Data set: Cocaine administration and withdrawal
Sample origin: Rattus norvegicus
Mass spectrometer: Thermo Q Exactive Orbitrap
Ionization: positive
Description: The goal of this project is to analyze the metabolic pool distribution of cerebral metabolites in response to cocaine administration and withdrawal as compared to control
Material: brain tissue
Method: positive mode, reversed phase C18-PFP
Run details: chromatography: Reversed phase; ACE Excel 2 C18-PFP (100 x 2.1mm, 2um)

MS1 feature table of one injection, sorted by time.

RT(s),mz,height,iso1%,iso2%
169,725.4,2.8e4,-,-
169,686.6,2.3e4,-,-
169,600.9,2.2e4,-,-
169,371.2,6.5e4,-,-
169,454.3,6.3e4,31,-
169,393.4,5.2e4,-,-
169,522.0,5.1e4,45,-
169,459.0,4.3e4,-,-
169,950.2,3.8e4,-,-
169,440.5,3.5e4,-,-
169,654.6,3.2e4,-,-
169,394.1,2.4e4,-,-
169,792.1,2.4e4,-,-
169,533.2,2.3e4,-,-
170,550.2,8.3e4,-,-
170,340.3,6.1e4,-,-
170,430.3,4.3e4,44,-
170,402.1,3.3e4,-,-
170,665.3,3.1e4,-,-
170,622.1,3.0e4,-,-
170,704.1,3.0e4,-,-
170,520.9,2.6e4,-,-
170,229.0,2.5e4,-,-
170,341.3,2.4e4,-,-
170,752.3,2.3e4,-,-
170,513.1,2.2e4,-,-
170,647.4,6.5e4,-,-
170,605.5,6.0e4,-,-
170,165.1,4.6e4,-,-
170,574.4,3.7e4,-,-
170,733.3,3.4e4,28,-
170,550.8,3.4e4,-,-
170,301.1,2.9e4,-,-
170,709.3,2.7e4,-,-
170,603.4,2.5e4,-,-
170,517.1,2.3e4,-,-
170,532.6,7.6e4,34,-
170,236.1,5.4e4,-,-
170,315.2,5.0e4,-,-
170,495.4,3.3e4,-,-
170,408.1,3.3e4,-,-
170,570.9,3.1e4,-,-
170,526.4,3.1e4,-,-
170,610.2,2.6e4,-,-
170,316.3,2.3e4,-,-
170,717.8,2.2e4,-,-
171,526.9,5.4e4,38,-
171,237.2,4.7e4,-,-
171,205.1,4.2e4,-,-
171,209.1,3.2e4,-,-
171,596.5,2.4e4,-,-
171,698.8,2.2e4,-,-
171,276.2,4.4e4,-,-
171,709.7,3.8e4,-,-
172,271.2,7.7e4,26,-
172,634.8,6.3e4,-,-
172,702.0,4.3e4,70,-
172,333.2,4.0e4,-,-
172,334.2,3.5e4,-,-
172,508.1,3.4e4,-,-
172,546.7,3.3e4,-,-
172,852.4,3.0e4,-,-
172,267.2,3.0e4,-,-
172,842.1,2.3e4,-,-
172,399.2,7.8e4,21,-
172,806.1,5.5e4,38,-
172,475.9,5.4e4,47,-
172,595.1,4.1e4,-,-
172,484.8,4.1e4,-,-
172,772.5,3.6e4,-,-
172,774.9,3.6e4,-,-
172,770.9,3.4e4,-,-
172,970.9,3.2e4,-,-
172,447.1,2.5e4,-,-
173,606.3,4.8e4,-,-
173,401.7,4.1e4,-,-
173,908.3,3.0e4,-,-
173,397.0,2.7e4,-,-
173,570.5,9.6e4,-,-
173,605.7,6.5e4,-,-
173,601.9,3.9e4,-,-
173,890.2,3.5e4,-,-
173,760.3,3.3e4,72,-
173,251.2,2.7e4,-,-
173,506.9,8.8e4,-,-
173,314.2,8.0e4,30,-
173,624.3,7.0e4,32,-
173,602.1,6.2e4,-,-
173,456.8,5.8e4,-,-
173,571.2,5.3e4,-,-
173,627.6,5.2e4,-,-
173,760.9,4.0e4,-,-
173,278.2,3.7e4,-,-
173,643.4,3.1e4,-,-
173,803.9,3.1e4,-,-
173,669.9,3.1e4,-,-
173,646.5,2.8e4,-,-
173,728.4,2.8e4,-,-
173,630.5,2.3e4,-,-
173,737.4,2.3e4,-,-
